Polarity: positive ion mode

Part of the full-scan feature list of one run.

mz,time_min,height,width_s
114.017,10.09,6.8e0,4
143.961,10.10,1.8e1,6
158.007,10.10,1.5e1,5
110.523,10.10,6.1e0,4
133.935,10.10,2.0e0,4
112.517,10.11,1.5e1,4
236.945,10.11,9.1e0,5
151.986,10.11,3.0e0,4
102.035,10.11,3.0e0,6
112.962,10.12,1.9e1,8
159.966,10.12,1.3e1,5
169.986,10.13,1.4e1,7
101.068,10.14,6.1e0,7
113.020,10.16,1.2e1,6
109.524,10.16,5.1e0,3
368.641,10.16,6.1e0,3
115.968,10.17,2.1e1,16
100.011,10.17,7.1e0,6
261.230,10.18,1.1e1,3
127.969,10.18,5.1e0,3
659.377,10.19,1.6e1,7
167.991,10.19,4.1e0,4
149.027,10.20,4.1e0,7
153.009,10.20,3.0e0,3
101.508,10.21,6.1e0,7
184.989,10.22,2.3e1,4
154.992,10.22,2.2e1,6
199.996,10.22,8.1e0,3
223.995,10.22,7.1e0,5
350.284,10.22,4.1e0,4
113.013,10.22,1.4e1,10
731.305,10.22,1.0e1,5
110.521,10.22,6.4e0,11
101.011,10.22,6.1e0,6
109.517,10.22,5.1e0,4
111.985,10.23,2.2e1,14
117.972,10.23,5.5e0,5
390.327,10.25,9.1e0,5
242.884,10.26,6.8e0,3
497.304,10.27,1.1e1,7
